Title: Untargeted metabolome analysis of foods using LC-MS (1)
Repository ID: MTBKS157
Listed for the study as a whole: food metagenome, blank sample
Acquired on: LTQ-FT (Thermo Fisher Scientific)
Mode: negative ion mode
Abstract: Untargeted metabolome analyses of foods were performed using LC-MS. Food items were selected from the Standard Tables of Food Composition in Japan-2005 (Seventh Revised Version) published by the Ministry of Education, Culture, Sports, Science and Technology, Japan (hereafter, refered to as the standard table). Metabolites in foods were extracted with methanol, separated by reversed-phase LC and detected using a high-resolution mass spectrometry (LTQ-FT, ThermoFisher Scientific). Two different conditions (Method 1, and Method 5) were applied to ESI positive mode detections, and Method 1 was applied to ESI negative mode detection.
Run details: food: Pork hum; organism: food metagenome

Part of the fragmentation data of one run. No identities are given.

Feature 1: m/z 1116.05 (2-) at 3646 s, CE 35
mz_values = np.array([1997.55,1995.02,1988.44,1964.84,1937.92,1755.28,1590.10,1419.58,1097.63,986.69,971.71,959.43,957.46,944.58,943.61,928.38,925.48,811.73,804.77,553.48,479.84,447.48])
intensity_values = np.array([75,118,38,46,55,42,322,420,270,99,220,53,161,49,245,55,170,1000,191,135,84,89])

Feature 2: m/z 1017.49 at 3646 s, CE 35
mz_values = np.array([979.40,958.88,796.57,593.45,554.49])
intensity_values = np.array([1000,155,321,772,350])

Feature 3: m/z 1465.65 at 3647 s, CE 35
mz_values = np.array([1447.11,1445.55,1444.62,1423.22,1407.72,1406.83,1405.92,1361.64,1236.47,1209.38,1047.66,890.57,865.43,508.17])
intensity_values = np.array([488,1000,416,392,622,88,125,233,139,114,326,85,70,65])

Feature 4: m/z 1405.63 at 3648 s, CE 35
mz_values = np.array([1388.46,1387.49,1364.65,1363.52,1345.51,1260.51,1259.56,1218.67,1217.57,1200.66,1199.44,1176.59,1175.52,1158.50,1157.51,1139.55,1093.53,1055.48,1013.66,923.59,877.31,863.67])
intensity_values = np.array([504,680,828,896,479,284,558,383,842,393,648,248,530,506,1000,761,390,264,264,263,291,254])

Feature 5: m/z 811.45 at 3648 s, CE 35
mz_values = np.array([794.10,758.92,713.33,650.39,649.64,632.59,631.45,570.49,569.48,543.56,542.67,541.47,515.66,495.71,483.38,474.52,473.45,471.52,454.50,453.35,442.48,425.34])
intensity_values = np.array([42,50,67,76,199,398,1000,55,71,145,181,288,57,75,38,214,378,82,112,475,48,138])

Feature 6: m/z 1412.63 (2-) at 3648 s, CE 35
mz_values = np.array([1461.37,1419.65,1405.64,1387.62,1377.50,1363.86,1363.24,1357.48,1315.45,1301.57,1259.51,1241.31,1217.62,1199.57,1189.61,1175.56,1171.69,1157.49,1093.56,1075.43,967.61,877.48])
intensity_values = np.array([120,409,117,1000,494,328,287,166,131,160,272,133,347,254,315,148,337,183,116,119,116,182])

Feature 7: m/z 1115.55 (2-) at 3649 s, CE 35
mz_values = np.array([1999.24,1982.69,1975.22,1954.25,1816.50,1493.48,1419.91,1097.62,1093.57,1079.24,1057.44,1056.65,1013.59,971.74,957.63,938.70,811.57,809.48,792.65,763.64,624.56,381.16])
intensity_values = np.array([327,883,107,265,116,134,302,495,631,271,203,224,783,482,149,369,1000,900,164,193,143,145])

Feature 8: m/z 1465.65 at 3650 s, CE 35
mz_values = np.array([1447.55,1445.80,1444.55,1430.76,1406.89,1405.88,1395.60,1384.68,1343.56,1283.69,1241.36,1215.49,1079.47,949.60])
intensity_values = np.array([450,1000,245,241,221,643,348,631,618,213,394,185,289,151])

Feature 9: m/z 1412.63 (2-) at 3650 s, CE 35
mz_values = np.array([1447.31,1419.62,1405.62,1387.43,1377.53,1363.53,1357.50,1301.45,1259.63,1241.49,1231.72,1217.32,1199.45,1189.64,1171.63,1157.50,1153.52,1139.55,1075.26,1025.68,919.31,877.52])
intensity_values = np.array([354,496,267,1000,619,910,274,247,312,270,271,279,570,200,752,293,192,216,312,282,259,248])

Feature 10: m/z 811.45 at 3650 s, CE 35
mz_values = np.array([793.49,753.53,650.53,649.43,632.53,631.46,587.80,569.41,543.49,542.47,541.51,515.29,493.62,474.36,473.61,471.58,454.46,453.41,442.57,425.27,409.70,319.15])
intensity_values = np.array([35,23,102,115,495,1000,30,83,97,145,171,55,34,159,339,25,91,117,57,144,29,40])

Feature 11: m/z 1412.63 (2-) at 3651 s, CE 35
mz_values = np.array([1448.12,1420.60,1419.45,1388.52,1387.46,1378.58,1377.38,1364.66,1363.51,1346.61,1259.57,1218.65,1217.50,1200.39,1199.51,1190.67,1189.52,1172.63,1171.59,1140.57,1094.64,863.59])
intensity_values = np.array([243,224,221,647,1000,468,545,948,726,196,311,229,341,218,251,257,460,281,384,168,163,166])

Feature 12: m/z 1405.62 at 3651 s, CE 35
mz_values = np.array([1389.47,1388.44,1365.60,1364.71,1364.09,1346.53,1260.60,1244.62,1219.58,1218.56,1201.53,1200.46,1176.49,1159.61,1158.58,1141.51,1140.57,1094.36,996.58,968.19,878.53,877.60])
intensity_values = np.array([285,824,609,1000,307,343,455,390,297,635,216,609,620,323,810,230,610,422,282,277,270,210])

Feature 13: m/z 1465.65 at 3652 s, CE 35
mz_values = np.array([1445.32,1434.64,1429.11,1423.56,1407.68,1406.78,1405.70,1343.92,1327.45,1303.33,1302.60,1285.47,1283.53,1276.96,1266.89,1225.84,1189.95,1121.64,598.58])
intensity_values = np.array([181,109,310,116,120,1000,265,167,56,47,157,241,170,151,46,110,248,36,99])

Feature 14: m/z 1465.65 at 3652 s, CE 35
mz_values = np.array([1448.83,1446.60,1445.95,1423.78,1408.57,1406.79,1405.94,1391.01,1355.41,1305.91,1304.64,1284.84,1259.57,1235.62,1206.11])
intensity_values = np.array([90,73,273,284,48,415,1000,108,124,191,195,96,34,449,132])

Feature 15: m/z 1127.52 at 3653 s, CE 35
mz_values = np.array([1037.60,1011.77,981.51,980.50,965.25,964.56,946.99,900.62,841.78,801.46,728.27,723.54])
intensity_values = np.array([635,276,305,232,117,1000,268,700,128,337,451,604])

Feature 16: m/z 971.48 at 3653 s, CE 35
mz_values = np.array([953.62,927.67,909.53,897.88,883.58,791.70,781.63,765.59,747.42,746.08,693.68,647.49,645.76,629.56,601.39,565.47,555.64,539.51,487.10,483.30,437.33,327.36])
intensity_values = np.array([698,156,1000,71,145,133,151,97,63,55,84,82,62,63,162,73,49,94,62,97,51,49])

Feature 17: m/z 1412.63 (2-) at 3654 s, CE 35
mz_values = np.array([1995.49,1731.04,1447.56,1419.56,1395.29,1394.43,1387.35,1377.49,1363.64,1345.61,1301.47,1243.65,1217.39,1213.44,1199.44,1189.51,1171.56,1157.52,1043.43,905.68,719.53,695.21])
intensity_values = np.array([1000,92,120,128,90,98,345,230,185,105,228,88,103,93,153,83,102,123,109,87,89,87])

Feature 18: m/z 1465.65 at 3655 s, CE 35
mz_values = np.array([1447.39,1446.01,1436.85,1408.79,1406.49,1364.56,1322.44,1306.07,1304.80,1303.27,1301.53,1237.65,1224.53,1209.99,1082.74,1035.35,913.61])
intensity_values = np.array([218,1000,200,385,472,71,40,733,167,146,363,77,168,440,63,147,39])

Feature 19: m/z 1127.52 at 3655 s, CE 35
mz_values = np.array([1083.39,1068.14,1037.42,965.66,925.76,625.26,623.39,447.38])
intensity_values = np.array([378,579,154,1000,588,266,347,354])

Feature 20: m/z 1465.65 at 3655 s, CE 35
mz_values = np.array([1449.64,1448.48,1446.69,1424.89,1420.34,1406.39,1390.63,1364.49,1326.50,1306.72,1293.60,1285.37,1244.68,1099.98,1066.35,943.48,942.39,882.55])
intensity_values = np.array([378,717,408,225,614,246,700,329,224,381,1000,245,131,246,137,439,287,152])

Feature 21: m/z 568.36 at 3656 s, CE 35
mz_values = np.array([508.39])
intensity_values = np.array([1000])

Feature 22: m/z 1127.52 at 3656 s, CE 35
mz_values = np.array([1109.42,1083.06,1071.30,1055.21,1048.72,1038.46,982.16,966.03,965.10,950.40,948.28,829.78,820.67,802.28,801.25])
intensity_values = np.array([425,907,389,1000,681,579,549,537,629,407,220,420,218,276,446])

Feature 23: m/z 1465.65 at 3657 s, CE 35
mz_values = np.array([1445.75,1441.18,1431.93,1423.53,1407.51,1406.72,1406.09,1388.74,1364.55,1305.81,1304.47,1303.43,1284.78,1243.44,1226.73,1205.99,1152.54,1120.92,1105.83])
intensity_values = np.array([69,229,126,162,570,144,865,106,105,905,429,97,76,55,98,1000,152,312,164])

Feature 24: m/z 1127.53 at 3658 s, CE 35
mz_values = np.array([1109.66,1107.93,1104.85,1068.65,1057.12,1038.84,1037.49,1025.81,969.44,965.45,953.43,939.38,921.44,866.60])
intensity_values = np.array([235,49,413,238,157,293,1000,107,100,67,166,102,104,49])

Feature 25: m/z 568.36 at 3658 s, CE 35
mz_values = np.array([508.37])
intensity_values = np.array([1000])

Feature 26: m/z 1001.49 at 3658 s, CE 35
mz_values = np.array([983.26,976.98,960.87,943.59,926.71,921.48,911.70,897.79,891.70,817.31,811.80,793.75,637.70,627.73,547.22,422.93])
intensity_values = np.array([435,209,339,308,252,92,157,78,1000,96,150,85,85,85,474,204])

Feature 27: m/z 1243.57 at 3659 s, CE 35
mz_values = np.array([1201.63,1201.02,1183.64,1159.54,1111.53,1093.53,1055.46,1051.43,1031.56,1013.58,1009.49,995.59,977.43,967.58,959.46,949.33,923.54,907.32,881.53,871.41,863.40,851.57])
intensity_values = np.array([1000,58,568,111,68,221,299,86,67,337,290,474,61,497,61,138,262,129,77,81,144,81])

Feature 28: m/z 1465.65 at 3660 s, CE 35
mz_values = np.array([1422.45,1409.70,1408.61,1407.61,1406.67,1369.61,1321.36,1306.87,1244.05,1196.46,1137.58,998.29,781.69])
intensity_values = np.array([132,821,843,771,362,617,304,267,647,787,304,1000,169])

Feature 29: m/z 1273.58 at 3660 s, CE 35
mz_values = np.array([1254.64,1231.66,1231.03,1213.62,1111.61,1093.52,1085.50,1067.59,1061.55,1051.35,1043.47,1025.49,1009.38,1007.58,989.67,968.57,967.48,946.57,923.65,881.52,863.52,827.65])
intensity_values = np.array([75,1000,123,314,64,239,172,144,123,71,461,376,50,143,113,118,188,76,53,92,195,69])

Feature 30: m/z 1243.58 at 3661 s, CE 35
mz_values = np.array([1201.50,1183.58,1159.57,1141.27,1111.60,1093.45,1055.44,1051.58,1037.53,1031.60,1013.61,1009.48,995.53,977.42,967.40,959.65,949.17,923.49,889.29,871.64,863.41,749.03])
intensity_values = np.array([1000,345,109,60,64,251,210,74,91,74,288,297,274,107,489,61,121,120,69,57,112,58])
